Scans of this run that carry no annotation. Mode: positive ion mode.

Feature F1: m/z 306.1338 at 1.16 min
DOMINANT (over 70%) | 219.0657
MAJOR (30 to 70%) | 147.0449
MINOR (10 to 30%) | 121.0685 134.0965 145.0695 161.0711 162.0959 163.0780 163.1237 173.0600 191.0700 199.1461 201.0522 220.0678 236.1031 304.1286 304.1618
TRACE (up to 10%) | 219.1104

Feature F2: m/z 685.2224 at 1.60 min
DOMINANT (over 70%) | 144.0809 217.0968 307.0809
MINOR (10 to 30%) | 167.0328 308.0842
TRACE (up to 10%) | 139.0405 145.0825 181.0545 218.0980 223.0599 289.0711 622.0271

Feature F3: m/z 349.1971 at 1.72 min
DOMINANT (over 70%) | 290.1499
MINOR (10 to 30%) | 161.1069 244.1432 287.1507 291.1530 349.1995
TRACE (up to 10%) | 123.0419 124.0874 138.0543 151.0740 162.1120 163.1242 204.1144 222.1093 245.1319 288.1525 332.1713 335.1604

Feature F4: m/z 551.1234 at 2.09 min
DOMINANT (over 70%) | 163.0383
MINOR (10 to 30%) | 195.1122 411.0601 429.0699
TRACE (up to 10%) | 135.0435 145.0269 164.0415 196.1152 203.0204 231.0180 255.0165 273.0282 323.0422 374.0738 387.0596 393.0468 405.0697 412.0633

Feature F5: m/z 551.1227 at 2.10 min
DOMINANT (over 70%) | 163.0385
MINOR (10 to 30%) | 164.0414 195.1130 411.0581 429.0690
TRACE (up to 10%) | 135.0425 145.0274 178.0865 194.0830 196.1165 231.0138 249.0286 255.0185 273.0275 387.0612 393.0496 405.0709 447.0778

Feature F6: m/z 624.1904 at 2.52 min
DOMINANT (over 70%) | 622.0271
MINOR (10 to 30%) | 540.0045
TRACE (up to 10%) | 177.0537 393.9690 413.9781 415.9719 455.9877 475.9933 477.9873 541.0089 558.0156

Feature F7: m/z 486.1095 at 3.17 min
DOMINANT (over 70%) | 317.0636
MINOR (10 to 30%) | 147.0436 295.0460 318.0688
TRACE (up to 10%) | 167.0336 203.0237 235.0284 253.0393 257.0328 271.0492 293.1068 302.0421 319.0689 321.0637 323.0417 357.1447 483.2215 484.2195

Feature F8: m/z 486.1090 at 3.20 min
DOMINANT (over 70%) | 317.0638
MINOR (10 to 30%) | 147.0431 295.0510 302.0395 318.0692
TRACE (up to 10%) | 148.0461 163.0406 167.0357 185.0127 203.0218 253.0343 271.0470 303.0538 319.0717 321.0606 323.0431 484.2072 484.2488

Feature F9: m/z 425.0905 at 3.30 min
DOMINANT (over 70%) | 147.0436
MINOR (10 to 30%) | 137.0967 161.0943 165.0878 268.9934 287.0062 413.0346 423.2025
TRACE (up to 10%) | 119.0455 143.0013 148.0494 179.0837 189.0901 219.0158 234.1123 250.9919 293.1054 422.2156

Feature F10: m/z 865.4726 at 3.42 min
DOMINANT (over 70%) | 865.4744
MINOR (10 to 30%) | 129.1018 147.0437 147.0761 185.1643 293.1021 317.0657 456.2797 570.3228 742.9078
TRACE (up to 10%) | 246.1446 374.2087 502.2966 571.3293 736.3948 759.3966 759.8937 792.4428

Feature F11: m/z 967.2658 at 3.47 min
DOMINANT (over 70%) | 147.0434 293.1011
MAJOR (30 to 70%) | 167.0330 185.0439
MINOR (10 to 30%) | 177.0538 275.0908 294.1051 317.0646 323.1119
TRACE (up to 10%) | 111.0439 148.0462 168.0374 186.0461 193.0478 213.0911 257.0795 324.1143 479.1179

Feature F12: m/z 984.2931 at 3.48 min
DOMINANT (over 70%) | 293.1020
MAJOR (30 to 70%) | 147.0435 275.0906
MINOR (10 to 30%) | 167.0333 185.0439 249.0391 294.1026 317.0638 347.0726 411.0888
TRACE (up to 10%) | 148.0471 257.0785 276.0931 315.0497 331.0813 455.1548 479.1110 535.1042

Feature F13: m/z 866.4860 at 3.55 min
DOMINANT (over 70%) | 866.4858
TRACE (up to 10%) | 147.0450 247.1434 293.1023 294.1032 317.0634 479.1194 864.3260 864.4640

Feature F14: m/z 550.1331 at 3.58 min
DOMINANT (over 70%) | 317.0646
MAJOR (30 to 70%) | 147.0435
MINOR (10 to 30%) | 318.0669
TRACE (up to 10%) | 129.1022 185.0086 192.1012 203.0283 219.1139 237.1234 257.1502 293.0973 295.0474 303.0521 319.0645 321.0668 323.0497 349.0638 492.2372

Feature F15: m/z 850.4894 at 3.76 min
DOMINANT (over 70%) | 850.4891

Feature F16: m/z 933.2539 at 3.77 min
DOMINANT (over 70%) | 317.0639
MINOR (10 to 30%) | 318.0678 479.1158 771.2084
TRACE (up to 10%) | 147.0437 293.1017 319.0691 480.1191 772.2104 773.2147 933.2568

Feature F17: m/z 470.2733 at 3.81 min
DOMINANT (over 70%) | 398.3369
MAJOR (30 to 70%) | 182.0261 220.0753 238.0892 323.1026
MINOR (10 to 30%) | 98.9845 127.0371 192.0979 285.0487 324.1083 395.1251 399.3425
TRACE (up to 10%) | 111.0425 147.0428 239.0894 304.0932 380.3257 468.2541

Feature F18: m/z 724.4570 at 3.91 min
DOMINANT (over 70%) | 724.4567
TRACE (up to 10%) | 147.0414 263.1375 317.0636 622.0231 721.4286 722.4374

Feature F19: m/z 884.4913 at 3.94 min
DOMINANT (over 70%) | 884.4924
TRACE (up to 10%) | 129.0543 129.1016 147.0414 147.0638 157.0980 185.0932 230.1155 253.1933 271.2025 317.0618 383.3281 401.3361 414.3294 415.3333 866.4831 881.5037 882.5018

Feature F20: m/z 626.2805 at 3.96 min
DOMINANT (over 70%) | 623.0259
MINOR (10 to 30%) | 541.0037 624.0295
TRACE (up to 10%) | 147.0405 147.0651 213.0076 279.0336 383.3308 394.9681 398.3365 415.9677 475.9869 476.9873 477.9866 478.9887 540.0013 559.0144 622.0276

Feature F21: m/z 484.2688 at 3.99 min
DOMINANT (over 70%) | 398.3389
MAJOR (30 to 70%) | 399.3390
MINOR (10 to 30%) | 127.0373 380.3319
TRACE (up to 10%) | 85.0286 111.0412 120.9665 129.0528 134.0415 136.0687 180.0661 225.0130 226.0687 246.9951 265.0071 400.3438 412.6973 413.1972

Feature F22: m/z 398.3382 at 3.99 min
DOMINANT (over 70%) | 398.3391
MINOR (10 to 30%) | 396.3231

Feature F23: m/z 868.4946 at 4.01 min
DOMINANT (over 70%) | 868.4962
MAJOR (30 to 70%) | 866.4807

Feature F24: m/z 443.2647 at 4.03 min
DOMINANT (over 70%) | 398.3383
MAJOR (30 to 70%) | 399.3419
TRACE (up to 10%) | 71.0504 85.0281 129.0532 147.0639 396.3225 400.3440

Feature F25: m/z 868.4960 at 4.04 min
DOMINANT (over 70%) | 868.4971
TRACE (up to 10%) | 866.4808

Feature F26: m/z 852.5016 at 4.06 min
DOMINANT (over 70%) | 852.5027
TRACE (up to 10%) | 850.4858

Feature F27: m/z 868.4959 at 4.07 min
DOMINANT (over 70%) | 868.4958
TRACE (up to 10%) | 866.4804

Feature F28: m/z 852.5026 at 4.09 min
DOMINANT (over 70%) | 852.5035
TRACE (up to 10%) | 850.4866

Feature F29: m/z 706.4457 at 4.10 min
DOMINANT (over 70%) | 706.4460
MINOR (10 to 30%) | 704.4303

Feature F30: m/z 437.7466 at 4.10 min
DOMINANT (over 70%) | 398.3400
MINOR (10 to 30%) | 85.0290 399.3443
TRACE (up to 10%) | 71.0492 98.0969 111.0431 129.0529 147.0661 153.0514 171.0621 400.3425 437.7468

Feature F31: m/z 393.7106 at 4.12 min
DOMINANT (over 70%) | 164.9951
MAJOR (30 to 70%) | 98.9821 209.0202 227.0312

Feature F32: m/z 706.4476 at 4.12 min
DOMINANT (over 70%) | 704.4306 706.4457

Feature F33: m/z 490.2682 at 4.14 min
DOMINANT (over 70%) | 398.3392
MAJOR (30 to 70%) | 399.3416
MINOR (10 to 30%) | 127.0379
TRACE (up to 10%) | 84.0443 126.0526 130.0485 145.0495 147.0422 154.0494 156.0742 172.0592 238.0691 239.0721 256.0777 274.0874 380.3346 398.2827 400.3420

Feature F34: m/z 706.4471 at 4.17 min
DOMINANT (over 70%) | 706.4464
TRACE (up to 10%) | 704.4335

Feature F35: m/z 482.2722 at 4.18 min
DOMINANT (over 70%) | 398.3400
MAJOR (30 to 70%) | 399.3416
TRACE (up to 10%) | 83.0490 84.0415 85.0275 111.0443 120.0802 129.1019 130.0513 217.1332 258.0954 380.3210 381.3329 400.3511

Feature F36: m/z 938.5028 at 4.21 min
DOMINANT (over 70%) | 938.5015
TRACE (up to 10%) | 189.0737 894.5121 895.5161 896.5155

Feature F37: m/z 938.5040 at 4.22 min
DOMINANT (over 70%) | 938.5025
TRACE (up to 10%) | 189.0736 317.0651 380.3293 383.3305 894.5137 895.5171 896.5103 897.5219 935.5497 936.5361

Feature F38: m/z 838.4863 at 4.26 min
DOMINANT (over 70%) | 838.4877
TRACE (up to 10%) | 838.3528

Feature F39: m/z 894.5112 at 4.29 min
DOMINANT (over 70%) | 894.5131
TRACE (up to 10%) | 129.1003 218.1452 890.8107 891.1355 892.4950

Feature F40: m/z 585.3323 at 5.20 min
DOMINANT (over 70%) | 371.2145
MAJOR (30 to 70%) | 123.1157 202.1060 216.1212 324.2157 585.3332
MINOR (10 to 30%) | 372.2188
TRACE (up to 10%) | 115.0372 159.0641 162.0758 203.1089 217.1240 228.1204 325.2223 326.1941 331.1842 373.2221 397.2298

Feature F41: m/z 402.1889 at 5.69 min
DOMINANT (over 70%) | 331.1282
MAJOR (30 to 70%) | 175.0144
MINOR (10 to 30%) | 231.0762 275.0668 332.1306 387.1914
TRACE (up to 10%) | 83.0485 101.0585 119.0487 147.1133 176.0194 181.0282 193.0251 227.0457 232.0793 276.0685 388.1925

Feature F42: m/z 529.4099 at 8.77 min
DOMINANT (over 70%) | 529.4088
TRACE (up to 10%) | 472.4470

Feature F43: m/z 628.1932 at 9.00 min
DOMINANT (over 70%) | 355.0703
MAJOR (30 to 70%) | 223.0632 285.0091 299.0619 356.0703
MINOR (10 to 30%) | 224.0630 225.0429 281.0525 300.0604 357.0660 359.0291 371.0996 429.0887
TRACE (up to 10%) | 266.9981 286.0099 297.0836 361.0228 372.1030

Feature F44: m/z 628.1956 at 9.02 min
DOMINANT (over 70%) | 223.0636 355.0704
MAJOR (30 to 70%) | 225.0434 285.0090 299.0610 356.0703 359.0295
MINOR (10 to 30%) | 167.0545 224.0645 281.0506 286.0073 300.0616 357.0669 371.1009
TRACE (up to 10%) | 226.0443 266.9973 301.0604 360.0290

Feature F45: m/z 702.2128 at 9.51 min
DOMINANT (over 70%) | 355.0700
MAJOR (30 to 70%) | 223.0635 285.0103 299.0613 356.0697 359.0299
MINOR (10 to 30%) | 149.0444 224.0648 225.0441 281.0520 286.0095 300.0601 301.0582 357.0681 360.0325 361.0268 371.1017 429.0891

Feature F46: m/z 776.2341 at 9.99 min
DOMINANT (over 70%) | 355.0705
MAJOR (30 to 70%) | 285.0095 299.0608 356.0690 359.0264 371.1005
MINOR (10 to 30%) | 167.0554 223.0624 224.0630 281.0515 286.0117 300.0536 357.0660 361.0229 372.1028 373.0920 429.0882 430.0919

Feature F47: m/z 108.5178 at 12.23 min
DOMINANT (over 70%) | 57.9369
MAJOR (30 to 70%) | 87.0061 88.0048 97.0087 99.9488 101.9499
MINOR (10 to 30%) | 72.9381 73.9320 90.9487 98.9614 102.9554 106.0141

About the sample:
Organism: Solanum tuberosum
Acquired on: maXis
Preparation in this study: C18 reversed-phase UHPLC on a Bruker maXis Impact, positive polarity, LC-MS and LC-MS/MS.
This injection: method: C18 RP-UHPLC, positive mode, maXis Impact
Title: Food potato 2018
